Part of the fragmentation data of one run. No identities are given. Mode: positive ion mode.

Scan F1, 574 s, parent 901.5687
487.2146 9 / 491.2423 7 / 517.2276 11 / 517.2570 10 / 518.2426 6 / 520.2385 6 / 521.2515 6 / 533.2472 6 / 545.2162 44 / 546.2220 29 / 548.2806 6 / 560.2432 23 / 561.2480 51 / 562.2535 24 / 563.2588 26 / 564.2584 9 / 573.2176 28 / 574.2177 13 / 577.2847 6 / 578.2912 8 / 591.2751 9 / 605.2372 99 / 606.2404 41 / 607.2443 9 / 622.2783 47 / 622.8678 6 / 623.2814 100 / 624.2874 52 / 625.2885 14 / 839.5386 8 / 840.5419 9 / 873.5470 7 / 883.5344 24 / 884.5449 9 / 885.5401 6 / 901.5759 94

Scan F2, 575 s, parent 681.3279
448.2615 3 / 465.2247 2 / 479.2424 28 / 480.2440 10 / 481.2503 2 / 491.2020 3 / 492.2570 2 / 493.2615 4 / 494.2594 3 / 503.2386 3 / 519.2431 3 / 523.2339 2 / 535.3088 12 / 536.3096 5 / 537.2491 4 / 547.2321 8 / 548.2377 3 / 551.2595 12 / 552.2701 20 / 553.2705 4 / 554.2827 3 / 565.2818 3 / 579.2925 12 / 580.3000 7 / 589.2753 6 / 590.2824 4 / 591.2726 2 / 593.3082 6 / 594.3176 35 / 595.3215 21 / 596.3254 4 / 607.2559 5 / 621.3073 6 / 622.3080 3 / 649.3031 3 / 681.3270 100

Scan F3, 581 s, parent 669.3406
181.1362 6 / 203.1133 55 / 204.1178 7 / 213.1361 5 / 235.2027 6 / 241.1308 8 / 243.1302 10 / 253.2131 12 / 279.1085 4 / 281.1071 5 / 353.1490 5 / 400.2064 6 / 425.1685 11 / 427.1641 4 / 436.1856 25 / 438.1822 8 / 439.1899 6 / 475.3221 5 / 497.2967 23 / 498.3004 9 / 533.2764 84 / 534.2777 33 / 535.2759 25 / 536.2770 10 / 569.2524 22 / 570.2547 8 / 571.2505 18 / 581.3003 4 / 605.3547 25 / 606.3631 10 / 607.3610 5 / 633.3605 14 / 634.3690 6 / 635.3659 8 / 650.3618 6 / 669.3386 100

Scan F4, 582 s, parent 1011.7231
480.3802 100 / 480.4907 3 / 481.3839 34 / 482.3840 12 / 516.3556 34 / 517.2985 3 / 517.3593 9 / 518.3585 13 / 519.3548 4 / 522.5939 2 / 533.2700 3 / 547.2134 2 / 1011.7306 3

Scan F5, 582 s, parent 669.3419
181.1293 5 / 203.1146 48 / 204.1187 3 / 221.1258 5 / 225.1201 4 / 241.1328 4 / 243.1307 9 / 253.2152 6 / 254.2212 3 / 279.1112 3 / 353.1514 8 / 354.1575 3 / 389.1936 4 / 400.2099 13 / 425.1737 8 / 427.1685 4 / 436.1873 20 / 437.1913 3 / 438.1828 8 / 497.3008 17 / 498.3037 6 / 533.1675 3 / 533.2749 100 / 534.2789 33 / 535.2719 21 / 536.2769 5 / 569.2514 34 / 570.2553 6 / 571.2480 20 / 572.2419 4 / 605.3619 17 / 606.3668 5 / 607.3500 5 / 633.3661 8 / 634.3656 4 / 669.3419 96

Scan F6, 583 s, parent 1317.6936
203.1172 3 / 289.1765 2 / 353.1463 3 / 365.1598 3 / 390.1967 3 / 425.1674 16 / 426.1720 5 / 427.1647 5 / 428.1710 2 / 533.2762 67 / 533.3441 4 / 534.2809 19 / 535.2718 19 / 536.2757 7 / 569.1827 3 / 569.2495 19 / 570.2607 7 / 571.2483 22 / 572.2536 7 / 573.2445 4 / 574.2164 2 / 605.3577 15 / 606.3556 5 / 607.3625 8 / 608.3605 3 / 633.3618 13 / 634.3732 5 / 635.3653 5 / 669.3423 100 / 670.3467 35 / 671.1895 2 / 671.3385 72 / 671.6611 2 / 672.3421 27 / 673.3365 14 / 674.3402 6

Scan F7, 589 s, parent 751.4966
101.0928 2 / 109.0271 1 / 109.0455 2 / 121.1003 3 / 123.1147 2 / 127.0380 3 / 129.0527 2 / 134.1124 2 / 137.1348 2 / 139.1471 2 / 145.0459 2 / 163.1501 2 / 183.0628 3 / 184.0712 5 / 185.0404 4 / 211.2012 2 / 219.2097 2 / 233.1769 2 / 237.2226 2 / 243.0824 6 / 253.0648 2 / 272.1957 2 / 311.2564 17 / 312.2592 21 / 313.2436 2 / 362.1363 2 / 455.3003 2 / 473.3138 2 / 474.3648 2 / 495.2911 87 / 496.2373 2 / 496.2969 19 / 497.2225 2 / 497.2994 8 / 749.4456 3 / 751.4966 100

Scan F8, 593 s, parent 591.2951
167.0637 4 / 406.2152 3 / 420.2248 3 / 421.2356 7 / 422.2450 3 / 446.2176 3 / 448.2289 4 / 449.2708 3 / 452.2189 3 / 461.1868 6 / 475.2162 3 / 475.2526 3 / 476.2202 24 / 477.2267 13 / 477.2601 6 / 478.2352 5 / 487.2013 4 / 488.2221 5 / 489.2207 7 / 493.2608 7 / 494.2659 5 / 502.2328 3 / 503.2413 86 / 504.2443 41 / 505.2486 10 / 521.1698 3 / 521.2540 48 / 522.2557 19 / 549.2511 19 / 550.2524 4 / 551.2724 4 / 552.2643 3 / 563.2986 33 / 564.2989 13 / 565.3130 4 / 591.2949 100

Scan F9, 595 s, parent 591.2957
213.0757 4 / 334.2343 2 / 399.2653 2 / 404.2083 2 / 406.2163 3 / 421.2385 6 / 422.2432 3 / 435.2152 5 / 460.2218 3 / 461.1947 3 / 473.1965 2 / 475.2088 3 / 476.2202 14 / 477.2308 6 / 477.2575 5 / 478.2598 3 / 479.2690 2 / 488.2225 4 / 489.2139 4 / 489.2262 4 / 490.2319 3 / 493.2537 5 / 503.1593 3 / 503.2427 100 / 504.2458 40 / 505.2484 5 / 521.2533 48 / 522.2543 22 / 523.2534 3 / 533.2456 3 / 549.2451 9 / 550.2499 5 / 551.2476 3 / 563.2993 25 / 564.2991 8 / 591.2941 94

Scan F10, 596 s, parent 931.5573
153.8059 6 / 156.1163 6 / 253.1208 6 / 494.2322 6 / 517.2151 7 / 519.2412 5 / 531.2632 6 / 537.2553 9 / 538.2433 4 / 550.2476 6 / 551.3127 7 / 560.7703 6 / 561.2132 11 / 562.2010 5 / 565.2429 78 / 566.1819 6 / 566.2480 100 / 567.2517 25 / 568.2151 5 / 568.2596 9 / 593.2375 31 / 594.2412 13 / 598.2374 5 / 621.2360 13 / 622.2340 5 / 625.2708 24 / 626.2635 9 / 635.2429 6 / 636.2452 8 / 653.2041 4 / 653.2616 48 / 654.2648 18 / 655.2737 9 / 845.5544 4 / 904.5778 7 / 931.5540 99

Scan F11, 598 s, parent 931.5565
168.0892 6 / 493.2148 9 / 494.2199 5 / 517.2208 8 / 523.2263 5 / 531.2489 6 / 532.2399 6 / 533.2159 4 / 538.2552 7 / 539.1523 5 / 561.2097 6 / 565.2441 100 / 566.2519 89 / 567.2468 59 / 568.2626 7 / 593.2346 19 / 594.2383 18 / 607.2480 4 / 609.2708 5 / 621.2336 21 / 622.2430 10 / 625.2629 18 / 626.2662 7 / 635.2496 9 / 637.2574 6 / 653.0388 5 / 653.1931 5 / 653.2606 45 / 654.2692 8 / 655.2695 4 / 817.5526 8 / 843.5270 5 / 844.5481 11 / 845.5513 6 / 846.5372 6 / 931.5571 77

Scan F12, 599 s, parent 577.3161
268.1134 1 / 341.0770 1 / 405.2061 1 / 433.0234 1 / 433.2041 1 / 433.2302 1 / 434.2405 3 / 435.2498 7 / 435.2943 1 / 435.6671 1 / 436.2523 4 / 447.2205 3 / 448.2216 3 / 461.2360 4 / 462.2414 2 / 463.2366 1 / 463.2877 2 / 489.2649 1 / 506.2280 4 / 507.2729 12 / 508.2759 7 / 509.2827 1 / 515.2474 1 / 517.2592 3 / 518.2604 1 / 519.2385 1 / 533.2443 1 / 534.2576 3 / 535.2675 61 / 535.7961 1 / 536.2707 30 / 537.2724 5 / 548.2755 1 / 549.3249 2 / 575.2991 2 / 577.3158 100

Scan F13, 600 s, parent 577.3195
433.2012 3 / 434.2450 2 / 435.2534 9 / 436.2561 2 / 447.2173 8 / 448.2205 2 / 461.2332 4 / 462.2377 2 / 463.2833 1 / 489.2626 1 / 506.2297 4 / 507.2758 22 / 508.2787 7 / 509.2814 1 / 517.2576 2 / 534.2609 3 / 535.2196 2 / 535.2717 80 / 536.2735 40 / 537.2765 7 / 538.2767 1 / 549.3217 2 / 550.3251 1 / 577.3187 100

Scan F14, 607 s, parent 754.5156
115.0741 12 / 145.0842 16 / 149.1299 14 / 184.0740 100 / 203.1288 11 / 233.1770 11 / 237.2307 8 / 253.0717 11 / 261.1671 8 / 313.2333 9 / 316.1832 9 / 417.2478 5 / 495.2893 5 / 496.2571 6 / 496.2972 9 / 591.3635 11 / 751.4912 27 / 752.0469 10 / 752.4990 9 / 754.5154 19

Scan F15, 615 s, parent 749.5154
311.2521 4 / 399.2732 10 / 421.2599 5 / 439.2715 4 / 470.2226 4 / 488.3872 6 / 495.2870 4 / 689.4158 6 / 746.7098 4 / 747.5093 6 / 749.5180 100

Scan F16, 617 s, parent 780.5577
117.0905 5 / 125.0017 7 / 157.1259 7 / 184.0730 100 / 185.0735 7 / 203.1246 12 / 212.1036 34 / 233.1727 5 / 237.2266 7 / 287.2523 5 / 319.2007 5 / 353.2582 10 / 371.1122 7 / 594.5137 5 / 778.5207 7 / 780.5532 9

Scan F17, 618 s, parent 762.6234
97.1044 4 / 106.0551 4 / 144.0999 12 / 162.1094 5 / 184.0702 4 / 200.1322 4 / 220.2101 3 / 236.1481 48 / 237.1512 3 / 311.2494 4 / 353.2581 3 / 412.3725 3 / 456.3662 14 / 457.3708 4 / 458.3743 3 / 474.3770 83 / 475.3823 20 / 476.3821 6 / 495.6619 3 / 500.3942 2 / 501.3991 2 / 504.3504 3 / 506.3860 6 / 507.3311 3 / 507.3805 6 / 522.3761 4 / 523.3721 5 / 524.3934 31 / 525.3941 10 / 526.4035 3 / 593.5169 3 / 647.4452 5 / 760.4987 3 / 760.5550 5 / 760.6117 15 / 762.6237 100

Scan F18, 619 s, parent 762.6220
144.1032 7 / 145.1062 4 / 149.0956 4 / 157.1680 4 / 162.1111 8 / 184.0683 8 / 200.1286 3 / 218.1360 4 / 222.1022 4 / 236.1484 78 / 237.1526 5 / 237.2217 4 / 353.2714 5 / 405.1558 4 / 412.3762 5 / 456.3683 31 / 457.3697 6 / 474.3782 96 / 475.3813 30 / 476.3814 6 / 482.3121 3 / 498.3703 7 / 499.3739 5 / 506.3861 9 / 507.3830 5 / 522.3752 9 / 523.3737 6 / 524.3942 36 / 525.3968 12 / 535.3412 5 / 581.4573 4 / 593.5154 5 / 759.5799 4 / 760.6031 25 / 760.7187 4 / 762.6210 100

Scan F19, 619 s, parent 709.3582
149.1296 11 / 201.1657 9 / 218.1402 9 / 225.7797 11 / 236.1290 11 / 236.1486 15 / 410.2166 10 / 452.2240 11 / 465.2325 19 / 466.2344 13 / 474.3793 15 / 475.3875 9 / 480.2464 18 / 481.2444 12 / 503.2427 39 / 504.2434 14 / 506.2582 9 / 513.2240 11 / 521.2515 18 / 547.2346 15 / 549.2505 22 / 563.2957 42 / 564.3004 21 / 565.2411 40 / 589.2786 20 / 590.2801 11 / 591.3008 13 / 607.2877 68 / 608.3029 27 / 622.3084 17 / 623.3181 11 / 635.2806 29 / 677.3361 19 / 707.2570 30 / 707.3701 15 / 709.3571 100

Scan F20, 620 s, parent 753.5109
97.0273 4 / 97.0761 5 / 127.0367 5 / 169.0513 6 / 184.0721 41 / 184.1361 4 / 185.0430 4 / 185.0799 7 / 209.0783 4 / 235.0645 6 / 236.1474 11 / 237.2189 11 / 243.0785 4 / 271.0776 4 / 283.2209 4 / 311.2577 22 / 312.2608 8 / 313.2666 5 / 314.1113 6 / 341.1953 5 / 383.1926 4 / 417.2530 6 / 422.2481 8 / 495.2926 85 / 496.2955 35 / 497.3100 6 / 616.4626 5 / 736.6195 6 / 749.5195 32 / 750.4062 6 / 750.5201 28 / 750.6206 5 / 751.3898 4 / 751.5280 11 / 751.6179 4 / 753.5126 100

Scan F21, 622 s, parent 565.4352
105.0685 20 / 165.0645 9 / 183.1258 6 / 233.1175 5 / 282.2766 5 / 287.1391 100 / 288.1417 19 / 563.2916 6 / 563.3654 9 / 565.4379 16

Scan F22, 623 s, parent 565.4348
105.0706 31 / 123.1161 4 / 139.1470 4 / 165.0626 5 / 167.0711 4 / 171.0769 4 / 185.1344 3 / 191.0985 4 / 270.1371 3 / 282.2795 5 / 287.1372 100 / 288.1395 26 / 289.1445 6 / 310.3109 3 / 313.2764 5 / 565.4327 6

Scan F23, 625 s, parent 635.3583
194.1472 4 / 195.1224 5 / 286.1362 4 / 341.2469 4 / 447.2112 8 / 460.2292 4 / 461.2335 10 / 463.2076 12 / 477.2242 8 / 477.2690 4 / 478.2444 11 / 479.2485 4 / 503.2467 4 / 521.2131 4 / 521.2590 7 / 522.2593 4 / 523.2628 5 / 533.2526 53 / 534.1855 6 / 534.2587 16 / 535.2482 4 / 535.2734 9 / 550.2575 18 / 551.2617 14 / 553.2765 6 / 563.2997 6 / 564.3000 5 / 575.2964 27 / 576.3022 12 / 577.3038 5 / 592.3099 7 / 593.3107 16 / 594.3165 7 / 633.3705 5 / 633.4729 5 / 635.3584 100

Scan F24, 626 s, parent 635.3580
191.1094 3 / 276.1522 3 / 371.1577 3 / 435.2141 3 / 436.2176 3 / 447.2103 4 / 449.2285 3 / 460.2349 3 / 461.2331 11 / 463.2110 3 / 473.2281 3 / 476.2184 4 / 477.2308 7 / 478.2286 6 / 479.2330 4 / 482.5336 3 / 503.2385 3 / 522.2053 3 / 523.2577 7 / 533.2521 46 / 534.2570 25 / 535.2619 9 / 549.2601 3 / 550.2548 18 / 551.2606 11 / 552.2677 5 / 563.2945 5 / 564.3132 10 / 565.3112 3 / 575.2996 44 / 576.3036 14 / 592.0989 3 / 592.3036 12 / 593.3080 17 / 594.3182 8 / 635.3581 100

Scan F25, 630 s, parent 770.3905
149.1203 8 / 170.0369 8 / 184.0689 6 / 195.0002 9 / 242.2838 8 / 311.2551 100 / 312.2536 11 / 367.2621 6 / 429.2879 7 / 503.2393 6 / 536.2994 6 / 537.2581 8 / 537.3319 12 / 577.4808 8 / 579.2939 11 / 580.2976 9 / 666.3903 11 / 726.3976 7 / 766.4867 6 / 767.4824 10 / 767.5299 6 / 770.3895 16

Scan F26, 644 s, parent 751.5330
228.0961 3 / 229.0716 3 / 459.2198 5 / 473.1783 4 / 473.2294 9 / 486.2189 3 / 487.2419 4 / 495.2979 4 / 504.2599 2 / 513.2278 4 / 530.9177 3 / 531.2373 30 / 532.2418 9 / 541.2231 3 / 559.2305 11 / 560.2385 7 / 573.1739 4 / 573.2862 54 / 574.2107 5 / 574.2906 37 / 575.2891 7 / 591.2623 8 / 592.2614 2 / 601.2817 17 / 628.3921 3 / 633.3075 100 / 634.1961 3 / 634.3113 34 / 635.3146 3 / 649.3481 2 / 747.4414 2 / 747.5373 3 / 748.5242 3 / 749.4092 3 / 749.5208 5 / 751.5308 14

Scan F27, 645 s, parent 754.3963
184.0700 2 / 459.2166 3 / 460.2195 1 / 473.2301 9 / 474.2369 6 / 485.1949 1 / 485.2386 2 / 486.2030 2 / 487.2496 2 / 488.2647 1 / 513.2305 2 / 515.2436 4 / 516.2463 1 / 531.1680 1 / 531.2379 16 / 532.2433 10 / 559.2337 11 / 560.2402 2 / 561.2401 2 / 572.9614 2 / 573.2872 57 / 574.2881 24 / 574.4270 1 / 575.2946 6 / 591.2565 7 / 592.2659 2 / 601.2795 12 / 602.2812 3 / 603.2867 2 / 633.3063 100 / 634.3094 44 / 635.3134 12 / 636.3120 3 / 734.0013 1 / 751.5304 5 / 754.3941 1

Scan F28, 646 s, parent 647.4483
135.1186 5 / 137.0667 10 / 140.0802 8 / 175.0382 9 / 193.0542 12 / 211.0574 12 / 213.0780 14 / 236.0675 7 / 263.2646 8 / 367.1600 8 / 392.1924 7 / 423.2048 15 / 461.2300 6 / 479.2680 10 / 535.3274 38 / 536.3246 10 / 537.3273 6 / 587.4283 10 / 607.3745 9 / 647.4501 100

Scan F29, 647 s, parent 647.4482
123.0811 7 / 137.1294 7 / 139.0750 12 / 153.0536 7 / 181.0496 6 / 213.0764 28 / 214.0735 5 / 221.1389 9 / 226.0912 7 / 262.2473 7 / 273.0964 7 / 328.1460 7 / 349.1221 13 / 365.1804 5 / 392.1726 9 / 423.1992 12 / 424.1925 5 / 424.2227 8 / 455.3378 10 / 459.2773 7 / 479.2606 11 / 535.3273 34 / 536.3199 12 / 537.3329 6 / 592.3809 5 / 644.4493 6 / 647.4477 100

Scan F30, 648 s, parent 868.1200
115.0772 7 / 145.0840 12 / 146.1100 12 / 203.1257 21 / 204.1322 6 / 216.1475 9 / 227.1841 6 / 227.2042 16 / 255.2314 10 / 261.1701 6 / 319.1920 6 / 359.2026 12 / 399.2410 10 / 482.3753 7 / 592.2581 19 / 593.2698 100 / 594.2746 23 / 595.2454 6 / 766.4830 6 / 865.5100 6 / 865.6176 6 / 868.1155 10

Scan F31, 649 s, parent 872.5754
175.1311 7 / 203.1278 10 / 204.1275 5 / 233.1717 8 / 255.1693 5 / 261.1685 13 / 279.1831 4 / 319.2186 5 / 341.1898 5 / 399.2253 5 / 533.2524 23 / 534.2545 6 / 574.2580 8 / 592.2646 20 / 593.1779 7 / 593.2726 100 / 594.2767 36 / 595.2704 22 / 596.2477 7 / 596.2964 5 / 649.4100 5 / 821.2478 7 / 869.1535 6 / 869.6862 5 / 870.1082 13 / 870.5953 22 / 872.5739 52

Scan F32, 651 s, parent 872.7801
145.1219 4 / 175.1742 4 / 187.1925 5 / 203.1786 9 / 314.3019 6 / 417.3442 4 / 515.4432 4 / 533.3787 18 / 534.3773 8 / 592.0817 4 / 592.4042 25 / 593.3209 4 / 593.4119 100 / 594.4154 37 / 595.4196 12 / 707.6309 5 / 765.6987 4 / 848.1706 6 / 870.2953 13 / 870.7994 10 / 872.7812 53

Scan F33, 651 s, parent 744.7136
129.0967 14 / 187.1199 16 / 205.1354 27 / 206.1436 12 / 223.1494 11 / 233.1362 19 / 244.1892 11 / 251.1505 43 / 262.2093 9 / 269.1638 100 / 277.2579 10 / 308.1656 8 / 308.2184 13 / 309.2198 13 / 380.4032 10 / 381.3120 10 / 401.3870 10 / 403.2958 10 / 441.3493 11 / 460.3746 9 / 461.3716 11 / 526.3667 8 / 531.4694 9 / 547.6074 8 / 551.5292 8 / 553.5033 9 / 572.5294 11 / 573.5321 15 / 575.4967 10 / 665.6512 11 / 684.6791 12 / 687.6462 9 / 740.7981 29 / 741.8140 14 / 742.6985 21 / 744.7165 48

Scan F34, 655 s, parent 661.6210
175.1886 6 / 179.1134 8 / 182.1300 8 / 197.1285 10 / 207.1147 11 / 210.2025 8 / 225.1266 21 / 226.1306 11 / 233.2471 9 / 325.1344 7 / 370.3287 5 / 377.2822 15 / 437.3151 11 / 446.3995 7 / 489.4303 5 / 549.4681 27 / 550.4818 11 / 551.4771 7 / 659.6387 8 / 661.6189 100

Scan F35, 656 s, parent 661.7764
105.1185 6 / 106.1216 5 / 135.1151 4 / 151.1451 9 / 152.1514 5 / 161.1367 12 / 163.1515 4 / 179.1506 3 / 189.1413 8 / 197.1738 6 / 207.1605 11 / 225.1817 54 / 226.1845 9 / 227.1937 4 / 243.1986 7 / 251.2087 9 / 307.2271 4 / 325.2353 8 / 358.3822 5 / 377.3730 11 / 378.3704 3 / 408.4178 4 / 419.3942 7 / 437.4161 9 / 438.4248 6 / 439.4204 7 / 489.5450 7 / 490.5500 4 / 549.5362 3 / 549.5983 18 / 550.6006 10 / 601.7231 6 / 602.7329 5 / 658.8224 11 / 659.8217 10 / 661.7768 100

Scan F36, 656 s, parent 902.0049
199.2427 9 / 222.2252 7 / 473.4174 8 / 500.4684 8 / 517.4657 9 / 520.4904 9 / 545.4777 15 / 547.5259 10 / 560.5051 20 / 561.5109 35 / 562.4760 13 / 562.5205 15 / 563.4885 16 / 563.5282 23 / 564.4648 8 / 564.5311 13 / 565.5271 11 / 573.4822 10 / 575.5342 11 / 577.5274 8 / 591.5411 10 / 595.5356 10 / 605.5236 29 / 606.5293 24 / 607.5114 9 / 607.5497 9 / 608.5518 8 / 622.5694 49 / 623.4893 10 / 623.5756 100 / 623.6984 9 / 624.5805 41 / 625.5881 15 / 840.9681 8 / 899.5449 10 / 902.0026 79

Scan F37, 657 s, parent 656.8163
103.0882 7 / 151.1487 21 / 161.1342 8 / 163.1861 5 / 168.1784 5 / 179.1525 22 / 189.1416 12 / 190.2135 7 / 192.2288 8 / 193.2368 5 / 197.1395 7 / 197.1722 22 / 207.1617 12 / 207.2021 11 / 225.1810 100 / 226.1854 17 / 227.1921 9 / 243.2017 20 / 264.2490 9 / 282.2627 7 / 283.2795 8 / 338.3690 5 / 355.3792 9 / 356.3821 5 / 394.4468 11 / 434.4543 10 / 435.4561 4 / 467.5595 29 / 468.5623 13 / 544.6162 6 / 546.6277 17 / 547.6397 5 / 549.5613 6 / 579.7415 5

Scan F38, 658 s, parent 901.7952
203.1738 13 / 452.3396 7 / 473.3469 7 / 492.3632 8 / 505.3489 7 / 535.3531 6 / 545.3422 24 / 546.3499 7 / 560.3743 16 / 561.3808 28 / 562.3782 16 / 563.3957 23 / 564.3902 18 / 573.3452 12 / 573.3795 12 / 575.3995 13 / 577.4040 9 / 591.3959 13 / 592.3942 7 / 593.3882 10 / 605.3842 39 / 606.3796 22 / 607.4013 12 / 622.3021 7 / 622.4253 43 / 623.4308 100 / 624.4348 42 / 625.4351 7 / 661.4592 7 / 662.4592 6 / 883.7339 6 / 886.6591 7 / 897.8373 11 / 899.3337 10 / 899.8334 19 / 901.7947 95

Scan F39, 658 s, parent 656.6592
105.0937 10 / 121.1005 5 / 133.0948 12 / 151.1103 7 / 161.0970 24 / 163.1172 5 / 177.1303 5 / 179.1106 24 / 180.1180 7 / 189.0987 21 / 190.0994 8 / 197.1239 6 / 207.1128 36 / 225.1279 100 / 226.1323 25 / 227.1373 15 / 243.1439 27 / 244.1522 12 / 264.1880 13 / 282.1968 16 / 338.2837 6 / 355.2941 43 / 356.2955 14 / 394.3485 5 / 434.3492 5 / 467.4471 49 / 468.4480 7 / 469.4541 8 / 489.4346 7 / 544.4890 9 / 546.5007 10 / 547.5038 8 / 548.5092 5 / 579.5934 16 / 580.6060 5 / 639.6439 7

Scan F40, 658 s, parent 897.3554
115.1018 14 / 116.0984 12 / 117.1161 11 / 175.1320 15 / 175.1696 11 / 200.1666 14 / 203.1715 44 / 207.1901 12 / 215.2218 11 / 233.2310 29 / 261.2322 13 / 262.2360 15 / 341.2773 13 / 353.3384 14 / 370.2928 17 / 371.8329 14 / 377.3378 10 / 430.4113 15 / 464.4626 16 / 563.3522 18 / 573.3507 20 / 591.3456 13 / 605.3757 100 / 622.4180 35 / 623.4265 96 / 624.4370 21 / 707.6247 19 / 794.3992 17 / 883.7518 17 / 894.8632 13 / 895.7506 12

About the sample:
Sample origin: Alcyonacea (coral)
Mass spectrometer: maXis 4G
Preparation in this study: Extracts analysed on a maXis 4G Q-TOF mass spectrometer.
Material: coral extract
Method: maXis 4G, LC-MS/MS
Dataset: SIO coral
